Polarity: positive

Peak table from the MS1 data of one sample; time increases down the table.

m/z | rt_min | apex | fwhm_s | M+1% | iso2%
524.516 | 15.53 | 5.1e1 | 25 | - | -
510.499 | 15.53 | 4.3e1 | 17 | - | -
650.655 | 15.53 | 3.4e1 | 6 | - | -
558.506 | 15.53 | 2.9e1 | 7 | - | -
531.262 | 15.53 | 2.8e1 | 4 | - | -
142.988 | 15.54 | 3.3e1 | 8 | - | -
567.571 | 15.54 | 3.1e1 | 6 | - | -
505.246 | 15.54 | 3.0e1 | 5 | - | -
314.276 | 15.54 | 2.7e1 | 3 | - | -
633.617 | 15.54 | 2.5e1 | 7 | - | -
700.668 | 15.54 | 2.3e1 | 5 | - | -
441.318 | 15.55 | 6.9e1 | 4 | - | -
243.886 | 15.55 | 5.7e1 | 14 | - | -
522.505 | 15.55 | 4.1e1 | 8 | - | -
423.307 | 15.55 | 3.9e1 | 4 | - | -
560.521 | 15.55 | 2.8e1 | 7 | - | -
674.664 | 15.55 | 2.8e1 | 8 | - | -
677.663 | 15.55 | 2.7e1 | 5 | - | -
621.620 | 15.55 | 2.7e1 | 5 | - | -
463.306 | 15.55 | 2.5e1 | 3 | - | -
581.583 | 15.55 | 2.4e1 | 4 | - | -
563.527 | 15.55 | 2.4e1 | 4 | - | -
492.459 | 15.55 | 2.0e1 | 5 | - | -
223.986 | 15.56 | 3.1e1 | 4 | - | -
496.482 | 15.56 | 2.6e1 | 6 | - | -
338.346 | 15.56 | 2.5e1 | 4 | - | -
549.512 | 15.56 | 2.3e1 | 7 | - | -
564.552 | 15.57 | 6.2e1 | 6 | - | -
588.543 | 15.57 | 3.9e1 | 12 | - | -
620.607 | 15.58 | 5.6e1 | 12 | - | -
602.554 | 15.58 | 3.3e1 | 4 | - | -
553.553 | 15.58 | 3.0e1 | 7 | - | -
584.605 | 15.58 | 2.7e1 | 6 | - | -
600.555 | 15.58 | 2.6e1 | 5 | - | -
523.499 | 15.58 | 2.4e1 | 7 | - | -
647.631 | 15.58 | 2.1e1 | 4 | - | -
567.562 | 15.58 | 3.3e1 | 4 | - | -
652.677 | 15.58 | 3.3e1 | 4 | - | -
605.576 | 15.58 | 2.6e1 | 6 | - | -
568.580 | 15.59 | 4.7e1 | 12 | - | -
182.965 | 15.59 | 4.5e1 | 27 | - | -
427.300 | 15.59 | 4.1e1 | 3 | - | -
526.531 | 15.59 | 4.1e1 | 4 | - | -
565.556 | 15.59 | 3.5e1 | 8 | - | -
664.678 | 15.59 | 3.3e1 | 4 | - | -
596.600 | 15.60 | 4.8e1 | 3 | 36 | -
658.624 | 15.60 | 3.2e1 | 11 | - | -
494.464 | 15.60 | 3.0e1 | 16 | - | -
690.705 | 15.60 | 2.7e1 | 4 | - | -
537.519 | 15.60 | 2.7e1 | 7 | - | -
589.554 | 15.60 | 2.5e1 | 5 | - | -
661.650 | 15.60 | 2.1e1 | 5 | - | -
653.667 | 15.60 | 2.0e1 | 9 | - | -
566.556 | 15.61 | 5.2e1 | 4 | - | -
474.314 | 15.61 | 2.6e1 | 4 | - | -
609.602 | 15.61 | 2.4e1 | 5 | - | -
284.914 | 15.61 | 2.3e1 | 5 | - | -
532.486 | 15.61 | 2.1e1 | 4 | - | -
593.275 | 15.62 | 7.4e1 | 5 | - | -
574.541 | 15.62 | 4.3e1 | 5 | - | -
638.641 | 15.62 | 3.4e1 | 7 | - | -
574.384 | 15.62 | 2.8e1 | 3 | - | -
636.643 | 15.63 | 5.3e1 | 17 | - | -
531.267 | 15.63 | 4.3e1 | 4 | - | -
586.535 | 15.63 | 2.4e1 | 9 | - | -
633.416 | 15.64 | 8.1e1 | 5 | 51 | -
616.404 | 15.64 | 6.2e1 | 6 | - | -
186.983 | 15.64 | 4.4e1 | 22 | - | -
609.612 | 15.64 | 3.7e1 | 10 | - | -
181.125 | 15.64 | 3.7e1 | 4 | - | -
619.597 | 15.64 | 3.4e1 | 18 | - | -
146.982 | 15.64 | 2.9e1 | 15 | - | -
556.565 | 15.64 | 2.7e1 | 5 | - | -
138.982 | 15.64 | 2.1e1 | 13 | - | -
689.415 | 15.64 | 2.0e1 | 4 | - | -
688.430 | 15.64 | 1.9e1 | 3 | - | -
615.402 | 15.64 | 8.2e1 | 3 | - | -
383.262 | 15.64 | 6.2e1 | 4 | - | -
580.579 | 15.64 | 6.0e1 | 9 | - | -
406.334 | 15.64 | 5.3e1 | 4 | - | -
649.410 | 15.64 | 4.9e1 | 5 | 39 | -
665.405 | 15.64 | 4.1e1 | 3 | - | -
467.284 | 15.64 | 3.6e1 | 12 | - | -
451.288 | 15.64 | 3.1e1 | 5 | - | -
621.607 | 15.64 | 2.9e1 | 3 | - | -
555.564 | 15.64 | 2.5e1 | 5 | - | -
603.424 | 15.64 | 2.2e1 | 5 | - | -
626.568 | 15.64 | 2.2e1 | 5 | - | -
315.193 | 15.64 | 2.2e1 | 4 | - | -
799.530 | 15.65 | 7.0e1 | 11 | 51 | 22
616.415 | 15.65 | 6.1e1 | 5 | - | -
594.600 | 15.65 | 5.7e1 | 9 | - | -
676.676 | 15.65 | 4.2e1 | 3 | 56 | -
662.648 | 15.65 | 3.2e1 | 4 | - | -
435.282 | 15.65 | 3.1e1 | 4 | - | -
572.525 | 15.65 | 2.9e1 | 4 | - | -
381.237 | 15.65 | 2.2e1 | 7 | - | -
608.603 | 15.66 | 6.1e1 | 8 | - | -
560.514 | 15.66 | 3.4e1 | 4 | - | -
316.207 | 15.66 | 2.1e1 | 5 | - | -
513.516 | 15.66 | 1.9e1 | 5 | - | -
142.992 | 15.67 | 3.4e1 | 6 | - | -
591.573 | 15.67 | 3.3e1 | 3 | - | -
680.691 | 15.67 | 2.4e1 | 15 | - | -
718.707 | 15.67 | 2.3e1 | 6 | - | -
794.577 | 15.67 | 2.2e1 | 4 | - | -
624.639 | 15.68 | 5.1e1 | 29 | 47 | -
588.543 | 15.68 | 4.9e1 | 9 | - | -
522.501 | 15.69 | 4.7e1 | 6 | - | -
582.602 | 15.69 | 4.5e1 | 7 | - | -
534.500 | 15.69 | 4.4e1 | 34 | - | -
652.666 | 15.69 | 3.5e1 | 6 | - | -
539.542 | 15.69 | 3.1e1 | 4 | - | -
702.677 | 15.69 | 2.7e1 | 3 | - | -
509.497 | 15.69 | 2.4e1 | 4 | - | -
509.281 | 15.69 | 1.9e1 | 11 | - | -
512.518 | 15.69 | 3.2e1 | 14 | - | -
617.582 | 15.69 | 2.3e1 | 3 | - | -
406.326 | 15.70 | 5.9e1 | 5 | - | -
548.522 | 15.70 | 5.4e1 | 8 | 47 | -
526.531 | 15.70 | 4.1e1 | 6 | - | -
676.659 | 15.70 | 3.2e1 | 5 | - | -
692.698 | 15.70 | 3.0e1 | 5 | - | -
649.642 | 15.70 | 2.5e1 | 5 | - | -
273.168 | 15.70 | 2.2e1 | 5 | - | -
634.631 | 15.71 | 5.4e1 | 8 | - | -
560.522 | 15.71 | 4.2e1 | 8 | 51 | -
545.341 | 15.71 | 3.5e1 | 3 | - | -
531.405 | 15.72 | 7.2e1 | 5 | - | -
338.341 | 15.72 | 5.9e1 | 11 | 29 | -
622.631 | 15.72 | 5.8e1 | 6 | 56 | -
508.488 | 15.72 | 3.7e1 | 5 | - | -
595.602 | 15.72 | 3.4e1 | 14 | - | -
642.601 | 15.72 | 3.0e1 | 8 | - | -
165.991 | 15.72 | 2.6e1 | 6 | - | -
639.661 | 15.72 | 2.5e1 | 9 | - | -
484.488 | 15.72 | 2.1e1 | 19 | - | -
143.962 | 15.73 | 7.6e1 | 25 | - | -
568.586 | 15.73 | 6.7e1 | 5 | 42 | -
550.537 | 15.73 | 6.6e1 | 15 | - | -
700.675 | 15.73 | 2.8e1 | 10 | - | -
506.470 | 15.73 | 2.4e1 | 13 | - | -
492.467 | 15.73 | 2.0e1 | 3 | - | -
720.719 | 15.73 | 1.9e1 | 5 | - | -
337.269 | 15.73 | 1.9e1 | 5 | - | -
602.568 | 15.74 | 5.1e1 | 9 | - | -
574.532 | 15.74 | 5.0e1 | 5 | 51 | -
650.664 | 15.74 | 4.5e1 | 5 | - | -
565.546 | 15.74 | 3.5e1 | 2 | - | -
706.703 | 15.74 | 2.4e1 | 6 | - | -
618.425 | 15.74 | 2.0e1 | 3 | - | -
538.534 | 15.75 | 6.7e1 | 9 | - | -
365.270 | 15.75 | 6.6e1 | 4 | 26 | -
604.582 | 15.75 | 6.0e1 | 15 | - | -
644.619 | 15.75 | 3.7e1 | 9 | - | -
593.585 | 15.75 | 3.7e1 | 10 | - | -
482.473 | 15.75 | 2.8e1 | 19 | - | -
525.522 | 15.75 | 2.7e1 | 4 | - | -
589.548 | 15.75 | 2.5e1 | 6 | - | -
556.579 | 15.75 | 2.2e1 | 5 | - | -
689.688 | 15.75 | 1.9e1 | 6 | - | -
578.566 | 15.75 | 6.3e1 | 16 | - | -
529.372 | 15.75 | 4.3e1 | 12 | 47 | -
658.621 | 15.75 | 3.4e1 | 6 | - | -
546.505 | 15.75 | 2.9e1 | 5 | - | -
665.671 | 15.75 | 2.7e1 | 14 | - | -
616.579 | 15.76 | 5.0e1 | 18 | - | -
596.610 | 15.76 | 4.6e1 | 4 | - | -
686.655 | 15.76 | 3.0e1 | 16 | - | -
284.912 | 15.76 | 2.5e1 | 6 | - | -
661.652 | 15.76 | 2.4e1 | 3 | - | -
558.508 | 15.76 | 2.0e1 | 5 | - | -
632.610 | 15.77 | 5.4e1 | 18 | - | -
662.658 | 15.77 | 5.1e1 | 10 | - | -
603.564 | 15.77 | 3.7e1 | 9 | - | -
245.880 | 15.77 | 2.3e1 | 3 | - | -
453.782 | 15.77 | 2.3e1 | 4 | - | -
528.544 | 15.77 | 2.2e1 | 3 | - | -
511.507 | 15.77 | 1.9e1 | 3 | - | -
552.548 | 15.78 | 7.9e1 | 28 | 42 | -
566.572 | 15.78 | 6.7e1 | 3 | - | -
550.534 | 15.78 | 6.5e1 | 4 | - | -
591.563 | 15.78 | 3.5e1 | 7 | - | -
182.960 | 15.78 | 3.4e1 | 6 | - | -
600.541 | 15.78 | 3.4e1 | 5 | - | -
599.417 | 15.79 | 6.9e1 | 8 | - | -
578.568 | 15.79 | 6.7e1 | 4 | - | -
618.594 | 15.79 | 6.3e1 | 19 | - | -
365.266 | 15.79 | 5.7e1 | 4 | - | -
646.632 | 15.79 | 4.3e1 | 3 | - | -
567.560 | 15.79 | 3.5e1 | 5 | - | -
383.268 | 15.79 | 2.6e1 | 4 | - | -
568.574 | 15.80 | 6.8e1 | 9 | - | -
634.631 | 15.80 | 6.1e1 | 10 | - | -
582.596 | 15.80 | 5.9e1 | 12 | 42 | -
536.513 | 15.80 | 5.6e1 | 10 | - | -
605.580 | 15.80 | 3.9e1 | 11 | - | -
601.415 | 15.80 | 3.4e1 | 5 | - | -
633.609 | 15.80 | 3.0e1 | 11 | - | -
689.677 | 15.80 | 2.6e1 | 4 | - | -
